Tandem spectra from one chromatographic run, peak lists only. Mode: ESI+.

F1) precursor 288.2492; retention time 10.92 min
mass/charge | I
88.1197 | 125
106.0891 | 999
176.9710 | 43
227.1083 | 449
228.1250 | 25
242.2683 | 23
243.0086 | 22
244.2957 | 28
246.0839 | 26
270.2912 | 263
271.2567 | 43

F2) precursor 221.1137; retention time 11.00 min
mass/charge | I
105.0866 | 74
121.1586 | 39
136.9630 | 71
151.1829 | 37
159.1801 | 28
161.1090 | 80
161.9851 | 64
163.0394 | 99
165.0236 | 999
179.0811 | 57
180.0748 | 42
193.2187 | 557
203.1160 | 730
204.1661 | 48

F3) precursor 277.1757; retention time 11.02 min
mass/charge | I
164.9908 | 73
193.1513 | 31
203.0808 | 100
221.0208 | 999
231.0553 | 32
235.1474 | 28
241.1493 | 29
259.1143 | 168
260.1999 | 25
274.1087 | 24

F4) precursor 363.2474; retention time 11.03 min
mass/charge | I
112.8537 | 65
133.0842 | 129
149.0210 | 786
199.1452 | 124
212.0913 | 60
222.9746 | 84
231.9187 | 125
297.9513 | 68
302.1971 | 89
307.0495 | 68
311.9541 | 63
317.2216 | 999
322.8473 | 297
348.2003 | 92

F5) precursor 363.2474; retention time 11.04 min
mass/charge | I
99.0539 | 392
149.0771 | 204
177.0842 | 24
187.1609 | 35
195.1707 | 102
199.2109 | 52
241.1729 | 33
247.1021 | 999
265.2252 | 167
303.0157 | 65
317.2151 | 341
327.2616 | 34
345.1612 | 304
346.2000 | 46

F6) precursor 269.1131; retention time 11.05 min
mass/charge | I
95.0844 | 17
109.0998 | 24
123.1151 | 13
135.1152 | 14
179.0324 | 26
181.0306 | 22
211.9097 | 35
213.0640 | 14
227.9218 | 22
228.9256 | 20
229.9203 | 422
239.9156 | 113
251.1965 | 56
269.1130 | 999

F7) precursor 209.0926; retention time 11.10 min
mass/charge | I
93.1140 | 43
126.0861 | 45
131.1356 | 436
135.1022 | 95
139.0652 | 42
149.1156 | 51
151.0756 | 161
153.1103 | 102
163.0848 | 100
167.0637 | 96
167.9207 | 38
181.0980 | 80
191.0364 | 999
193.0029 | 59

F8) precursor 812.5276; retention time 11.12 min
mass/charge | I
207.9383 | 777
454.2820 | 41
530.2474 | 29
546.5702 | 28
605.6141 | 924
627.5298 | 999
645.6461 | 58
714.6467 | 459
725.5039 | 914
726.9880 | 30
750.2313 | 33
752.7664 | 33
768.2589 | 32
794.5709 | 64

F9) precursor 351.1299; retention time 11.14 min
mass/charge | I
155.1266 | 82
187.0809 | 73
231.0550 | 114
240.8478 | 87
251.1878 | 69
258.9784 | 69
279.1260 | 68
290.9854 | 92
292.2025 | 71
295.1005 | 89
305.2582 | 756
314.9117 | 111
332.3426 | 80
333.1856 | 999

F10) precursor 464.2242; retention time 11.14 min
mass/charge | I
98.0377 | 154
98.8778 | 148
128.9513 | 199
171.1355 | 999
358.2152 | 220
455.2309 | 185

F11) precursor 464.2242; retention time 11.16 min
mass/charge | I
322.8499 | 79
374.2264 | 84
379.0734 | 92
404.3365 | 185
408.2026 | 85
411.3789 | 89
420.1842 | 101
429.1234 | 93
432.1487 | 143
438.0074 | 84
446.1945 | 328
447.2207 | 999
448.8425 | 164
455.3509 | 271

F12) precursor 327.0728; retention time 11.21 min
mass/charge | I
105.0313 | 104
165.1293 | 52
175.0296 | 53
205.2068 | 54
207.1156 | 761
223.0919 | 340
227.0572 | 57
249.1852 | 70
250.9696 | 999
253.2737 | 161
267.0317 | 216
283.2378 | 82
285.0763 | 58
309.0936 | 389

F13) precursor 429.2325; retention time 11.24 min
mass/charge | I
98.9828 | 999
149.0425 | 35
208.9499 | 619
318.9176 | 128
341.0135 | 68
359.0227 | 109
361.9581 | 35
370.9570 | 71
371.9521 | 41

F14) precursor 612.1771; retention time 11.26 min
mass/charge | I
133.0844 | 226
149.0426 | 268
221.0812 | 275
285.0047 | 261
286.0061 | 145
287.0037 | 165
299.0576 | 141
301.0550 | 124
355.0635 | 546
356.0666 | 393
357.0627 | 999
474.3393 | 181
539.0945 | 110
595.1509 | 228

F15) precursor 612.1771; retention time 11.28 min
mass/charge | I
355.0425 | 132
356.0555 | 77
357.0602 | 201
474.3362 | 36
539.1117 | 20
595.0897 | 999
595.8984 | 42
603.9668 | 86

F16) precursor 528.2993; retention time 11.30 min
mass/charge | I
142.0203 | 61
160.0679 | 194
347.2111 | 57
371.1571 | 59
387.2803 | 80
394.1787 | 51
442.6554 | 118
443.6659 | 51
468.2793 | 65
483.8837 | 49
484.8104 | 47
493.4062 | 53
510.2241 | 296
511.3066 | 999

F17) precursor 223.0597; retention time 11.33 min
mass/charge | I
91.0532 | 9
105.0321 | 132
107.0475 | 6
117.0682 | 9
131.0475 | 13
145.0628 | 33
164.9552 | 44
177.1616 | 6
196.9299 | 11
205.0975 | 21
205.1552 | 10
207.0292 | 220
209.0085 | 140
223.0606 | 999

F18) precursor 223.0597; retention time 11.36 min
mass/charge | I
105.1324 | 24
177.0010 | 170
205.1423 | 187
207.0173 | 999
208.9963 | 24

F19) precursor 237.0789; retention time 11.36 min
mass/charge | I
105.0322 | 21
116.9665 | 588
134.9767 | 92
152.9871 | 20
195.0332 | 999
227.9221 | 27
237.0791 | 122

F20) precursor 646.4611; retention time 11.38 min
mass/charge | I
101.0586 | 50
115.0734 | 40
117.0893 | 141
127.1461 | 37
131.0681 | 39
133.0840 | 999
171.1724 | 30
175.0943 | 39
177.1094 | 259
215.1976 | 49
221.1357 | 28
259.2249 | 33
533.1891 | 21

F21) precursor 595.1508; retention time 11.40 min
mass/charge | I
117.0084 | 999
147.0188 | 27
147.0781 | 33
147.1146 | 82
295.1051 | 31
376.9915 | 21
393.0795 | 72
406.9998 | 502
408.0056 | 30
509.0800 | 99
539.0905 | 50
565.1429 | 92
578.1317 | 20
595.1525 | 797

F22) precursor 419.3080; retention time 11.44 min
mass/charge | I
127.1557 | 462
149.0947 | 130
269.9134 | 95
275.1219 | 999
293.1361 | 342
334.9472 | 34
359.2597 | 73
363.0764 | 52
378.0884 | 62
383.2427 | 51
392.0037 | 70
401.1368 | 246
402.1489 | 146
410.8469 | 353

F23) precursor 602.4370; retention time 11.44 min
mass/charge | I
117.0892 | 114
127.1464 | 32
131.0683 | 34
133.0840 | 999
171.1714 | 45
175.0937 | 31
177.1095 | 255
215.1967 | 57
221.1345 | 36
259.2212 | 34
391.0321 | 37

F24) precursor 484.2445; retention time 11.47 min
mass/charge | I
99.0793 | 33
133.0842 | 29
153.0889 | 47
155.1045 | 63
225.1089 | 999
395.2010 | 241

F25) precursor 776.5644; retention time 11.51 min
mass/charge | I
184.0623 | 29
221.1625 | 31
444.2651 | 33
499.1761 | 31
577.6953 | 50
591.7117 | 999
592.6782 | 52
649.4907 | 32
691.2465 | 35
706.4227 | 34
732.6116 | 50
758.4518 | 137
759.4369 | 220
769.2067 | 29

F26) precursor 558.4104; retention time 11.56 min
mass/charge | I
117.0895 | 107
131.0685 | 54
133.0840 | 999
154.1204 | 23
162.2079 | 21
177.1091 | 165
262.2490 | 29
297.3004 | 23
391.0316 | 62

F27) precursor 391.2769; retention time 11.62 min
mass/charge | I
71.0986 | 52
113.0366 | 294
148.9452 | 831
166.9334 | 168
261.0152 | 220
279.1156 | 999
373.3440 | 32

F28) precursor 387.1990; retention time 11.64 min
mass/charge | I
182.9531 | 48
223.1590 | 57
229.0590 | 145
255.1472 | 48
285.0832 | 258
327.0828 | 110
328.6624 | 51
329.2770 | 74
331.0887 | 999
343.9619 | 53
345.1749 | 54
369.1890 | 402
370.1409 | 112
378.7999 | 93

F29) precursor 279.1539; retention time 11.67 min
mass/charge | I
93.0688 | 183
95.0843 | 999
107.0842 | 198
109.0997 | 572
121.0996 | 163
123.1151 | 457
135.1147 | 282
137.1305 | 299
149.0211 | 768
149.1305 | 151
161.0574 | 238
201.0430 | 312
219.0526 | 168
266.0773 | 193

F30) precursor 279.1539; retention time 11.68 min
mass/charge | I
123.1482 | 62
148.9897 | 143
151.1085 | 77
165.1948 | 70
167.0879 | 98
195.1272 | 60
205.0065 | 999
209.1853 | 63
219.2127 | 63
223.2602 | 131
237.2191 | 65
243.2818 | 226
261.1761 | 649
262.1742 | 81

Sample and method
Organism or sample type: Homo sapiens
Acquired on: LTQ Orbitrap Velos
Sample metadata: strain: Calu-3; treatment: pandemic H1N1 influenza virus (Cal04); method: lipidomics LC-MS/MS, positive mode, C18 column, LTQ Orbitrap Velos; material: cultured lung cells, lipid extract; extract: MPLEx chloroform/methanol, organic phase (lipids); time: 48 h
Title: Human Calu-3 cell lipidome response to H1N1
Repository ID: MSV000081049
